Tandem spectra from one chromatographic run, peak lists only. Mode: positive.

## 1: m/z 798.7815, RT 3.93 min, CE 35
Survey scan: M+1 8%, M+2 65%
vs [>60%]: [264.7564 262.7592]
s [25-60%]: [423.7668 260.7619]
m [5-25%]: [637.7422 608.0682 579.9592 425.7631 421.7696 372.7613 370.7636 368.7652 320.7190 315.7638 266.7545 112.8963 94.9527]

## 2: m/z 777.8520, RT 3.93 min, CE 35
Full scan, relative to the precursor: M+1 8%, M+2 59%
vs [>60%]: [404.8339 402.8380 241.8301 188.8260 186.8288]
s [25-60%]: [451.7273 351.8322 349.8335 347.8360 294.8326 243.8270 239.8319 190.8232]
m [5-25%]: [640.6335 405.2136 309.9819 222.8367 77.1112]

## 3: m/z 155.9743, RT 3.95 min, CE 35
vs [>60%]: [114.0917]
s [25-60%]: [117.9266 99.0141 67.0743]

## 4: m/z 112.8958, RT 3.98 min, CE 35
vs [>60%]: [112.8961]
s [25-60%]: [71.9074 67.9191]

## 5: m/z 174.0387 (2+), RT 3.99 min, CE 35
vs [>60%]: [174.0393 100.0759]
s [25-60%]: [299.1768 266.1620 236.2132 222.2613 139.1257 116.1790 115.7167 89.8015 75.3105 59.7682 52.1593]

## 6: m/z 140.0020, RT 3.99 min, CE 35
vs [>60%]: [98.9526 97.0727 82.9307 73.9054 69.0337]

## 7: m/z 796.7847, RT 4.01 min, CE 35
vs [>60%]: [262.7590 260.7617]
s [25-60%]: [423.7664 421.7695 368.7657 264.7563]
m [5-25%]: [635.8530 555.4199 370.7628 366.7691 315.7631 313.7646 275.1173 250.0966 201.0562 197.8971 174.9583 112.8961 77.0128]

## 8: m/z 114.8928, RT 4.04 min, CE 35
vs [>60%]: [96.0812 79.0545 69.0701 55.0546]
s [25-60%]: [97.0652 72.0811 67.0546 55.0182]

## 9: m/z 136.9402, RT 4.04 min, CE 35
vs [>60%]: [119.0356]
s [25-60%]: [110.0350 99.9310 94.0403 82.0402 81.0702 75.1088]

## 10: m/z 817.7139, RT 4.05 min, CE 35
vs [>60%]: [336.6917]
s [25-60%]: [442.6990 338.6890 334.6949]
m [5-25%]: [722.0858 567.4670 506.8142 444.6968 440.7019 422.3481 412.2334 391.6927 389.6957 387.6973 316.0511 262.7592 260.7627 205.8971 137.1627 115.9931 113.0600 112.8961]

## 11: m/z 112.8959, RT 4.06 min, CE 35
vs [>60%]: [112.8961 106.3605]
s [25-60%]: [108.1734 82.0145 69.3200 62.2367 57.2184]

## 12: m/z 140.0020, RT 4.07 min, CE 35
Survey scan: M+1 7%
vs [>60%]: [112.2598 95.4624 91.3514 88.6577 88.4284 85.7021 83.2351 82.0170 78.6700 69.0337 55.1832]

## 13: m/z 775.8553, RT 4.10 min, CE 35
vs [>60%]: [400.8406 241.8294 188.8262 186.8285]
s [25-60%]: [402.8366 349.8336 347.8360 294.8326 243.8270 239.8320]
m [5-25%]: [725.6377 398.8436 186.8207]

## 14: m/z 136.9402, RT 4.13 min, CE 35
vs [>60%]: [119.0355]
s [25-60%]: [110.0352 81.0701 53.9170 50.0237]

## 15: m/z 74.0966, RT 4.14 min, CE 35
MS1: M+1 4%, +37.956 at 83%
vs [>60%]: [74.0969]

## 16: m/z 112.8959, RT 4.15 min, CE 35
vs [>60%]: [112.8960]
s [25-60%]: [64.9405 59.9086 50.0585]

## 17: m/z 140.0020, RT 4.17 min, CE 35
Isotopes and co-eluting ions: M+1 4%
vs [>60%]: [133.9318 109.9494 82.9404 69.0338 65.0268 60.0354 55.0639]

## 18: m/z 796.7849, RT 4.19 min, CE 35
vs [>60%]: [262.7592 260.7618]
s [25-60%]: [423.7669 421.7693 264.7569]
m [5-25%]: [446.5394 425.7645 392.4455 370.7632 368.7654 366.7666 365.6797 365.0648 347.1803 317.7601 315.7625 313.7649 128.0632 114.8933 112.8960 65.9541]

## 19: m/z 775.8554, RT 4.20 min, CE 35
vs [>60%]: [402.8378 400.8402 241.8299 239.8324 188.8264 186.8291]
s [25-60%]: [349.8341 347.8364 243.8265 112.8960]
m [5-25%]: [605.4355 597.2230 530.7446 460.4160 296.9591 294.8340 91.9733]

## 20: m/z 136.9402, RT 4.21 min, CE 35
vs [>60%]: [119.0355 110.0355 81.0704]
s [25-60%]: [128.9216]

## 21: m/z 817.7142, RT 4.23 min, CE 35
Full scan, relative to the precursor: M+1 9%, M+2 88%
vs [>60%]: [338.6902 336.6919]
s [25-60%]: [444.6962 442.6987 391.6931 389.6956 334.6952 262.7589 260.7616]
m [5-25%]: [761.3698 543.0019 526.7540 496.9417 215.7991 170.9013 113.0605 112.8962 52.9620]

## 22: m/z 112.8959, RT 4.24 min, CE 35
vs [>60%]: [112.8961]
s [25-60%]: [56.0668]

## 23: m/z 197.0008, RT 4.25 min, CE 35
vs [>60%]: [144.1429 132.9585 131.0434 115.8390]

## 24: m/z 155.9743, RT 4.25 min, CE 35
vs [>60%]: [114.0917]
m [5-25%]: [146.8712 133.1959 110.3299 82.5229 80.1920 66.4917]

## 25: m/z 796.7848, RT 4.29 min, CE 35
vs [>60%]: [262.7596 260.7618]
s [25-60%]: [423.7668 421.7692 368.7664 264.7566]
m [5-25%]: [695.0820 682.3480 653.3012 577.7268 561.6745 411.3763 370.7644 357.7163 315.7627 313.7657 238.0318 180.2062 150.0015 149.9947 149.9727 60.0088]

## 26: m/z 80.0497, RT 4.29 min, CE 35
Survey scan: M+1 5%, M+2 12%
vs [>60%]: [80.0500]
w [<5%]: [51.7564]

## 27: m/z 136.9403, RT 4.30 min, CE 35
vs [>60%]: [119.0359 108.9730 95.0858]
s [25-60%]: [83.9728]

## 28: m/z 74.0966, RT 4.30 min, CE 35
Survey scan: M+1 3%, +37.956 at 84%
vs [>60%]: [74.0969]
m [5-25%]: [69.4027 56.5607 52.9966]

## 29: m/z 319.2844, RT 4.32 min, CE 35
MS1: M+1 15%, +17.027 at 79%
vs [>60%]: [112.8963]
s [25-60%]: [59.0494]
m [5-25%]: [282.7904 82.8772 80.0736 66.0716]

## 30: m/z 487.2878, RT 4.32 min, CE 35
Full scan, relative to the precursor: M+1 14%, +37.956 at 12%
vs [>60%]: [487.2903 86.0968]
s [25-60%]: [265.2556 220.1464 185.1655 164.9676 150.0123 150.0036 149.9963 149.9792 149.9704 112.8961 112.0511 87.1108]

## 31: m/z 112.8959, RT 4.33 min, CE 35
vs [>60%]: [112.8962]
s [25-60%]: [96.5055 89.3498 88.4756 85.4618 79.3825 62.7744 58.5625 51.1840]

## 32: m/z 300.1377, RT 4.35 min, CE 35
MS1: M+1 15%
vs [>60%]: [300.1385 202.0537 112.8962]
s [25-60%]: [244.7582 149.9938 149.9753 149.9656 136.9980 120.8621 111.1204 62.9212]

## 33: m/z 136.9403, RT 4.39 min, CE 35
vs [>60%]: [119.0358 110.0354 81.0702]
s [25-60%]: [57.9205]

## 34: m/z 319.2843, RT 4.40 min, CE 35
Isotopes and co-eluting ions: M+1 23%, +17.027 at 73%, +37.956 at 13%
vs [>60%]: [112.8962]
m [5-25%]: [170.9363 141.1864 103.9477 103.0757 101.9569]

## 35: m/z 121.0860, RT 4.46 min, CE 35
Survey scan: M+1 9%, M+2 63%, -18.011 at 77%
vs [>60%]: [121.0847]
s [25-60%]: [104.0576 103.0548 80.0499 60.0427]

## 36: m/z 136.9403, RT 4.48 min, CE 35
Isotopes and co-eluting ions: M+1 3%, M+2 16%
vs [>60%]: [110.0353 81.0701 52.9926]

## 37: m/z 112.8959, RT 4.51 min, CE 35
vs [>60%]: [112.8961]
s [25-60%]: [85.8698 80.0260 56.8909]

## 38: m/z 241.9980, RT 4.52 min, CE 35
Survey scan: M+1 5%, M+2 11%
vs [>60%]: [142.1594 100.1122 59.8069]
s [25-60%]: [68.2395]

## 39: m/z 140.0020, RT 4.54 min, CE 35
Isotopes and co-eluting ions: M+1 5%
vs [>60%]: [96.0312 93.9952 93.0451 67.9744]

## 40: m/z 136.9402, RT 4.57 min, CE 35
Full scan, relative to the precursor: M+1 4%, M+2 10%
vs [>60%]: [119.0355 81.0702]

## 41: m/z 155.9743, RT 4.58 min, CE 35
vs [>60%]: [114.0916]
s [25-60%]: [126.2530 58.8846]
m [5-25%]: [147.4056 71.3730 64.7727]

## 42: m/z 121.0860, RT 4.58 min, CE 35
vs [>60%]: [121.0846 103.0545]
s [25-60%]: [104.0579 92.0580 91.9784 80.0498 71.0983]

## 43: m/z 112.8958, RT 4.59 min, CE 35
vs [>60%]: [112.8964]
s [25-60%]: [91.0039 58.9941 57.0197]

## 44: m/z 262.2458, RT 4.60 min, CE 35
vs [>60%]: [112.8962]
s [25-60%]: [114.8937]
m [5-25%]: [86.0967 59.0494]

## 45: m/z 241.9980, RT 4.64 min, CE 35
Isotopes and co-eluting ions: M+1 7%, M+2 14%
vs [>60%]: [150.0018 149.9937 149.9682 142.1595 75.9568]
s [25-60%]: [196.0219 134.8883 112.0425 73.1070 57.9767]

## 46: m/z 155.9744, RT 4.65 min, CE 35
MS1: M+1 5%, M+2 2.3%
vs [>60%]: [114.0917]
m [5-25%]: [139.5291 137.4928 98.4285 90.1788 67.7444 54.5646]

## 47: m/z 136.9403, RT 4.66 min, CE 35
vs [>60%]: [119.0359 81.0702 68.0742 63.0466 53.0719]

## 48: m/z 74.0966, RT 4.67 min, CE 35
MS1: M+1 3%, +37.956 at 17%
vs [>60%]: [74.0969]
m [5-25%]: [61.5026]

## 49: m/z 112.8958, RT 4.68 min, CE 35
vs [>60%]: [112.8961 108.3196 97.7289 86.3252 75.2095 52.8144]
s [25-60%]: [74.8396 60.3397]

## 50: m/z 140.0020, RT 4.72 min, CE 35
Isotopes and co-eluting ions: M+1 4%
vs [>60%]: [134.8657 117.2666 116.8182 114.2490 94.7862 87.4719 76.8061 76.2259 71.4791 69.0337 65.8807 60.7960]

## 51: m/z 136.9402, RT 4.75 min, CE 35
vs [>60%]: [131.3086 130.5809 113.7240 110.0356 73.5200 62.3278 59.7516 57.8104 52.7672 50.7716]

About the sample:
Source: Vibrio cholerae
Acquired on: Thermo Fusion Orbitrap
Strain: N16961 background
Method: hilic pos
Material: bacterial cells
This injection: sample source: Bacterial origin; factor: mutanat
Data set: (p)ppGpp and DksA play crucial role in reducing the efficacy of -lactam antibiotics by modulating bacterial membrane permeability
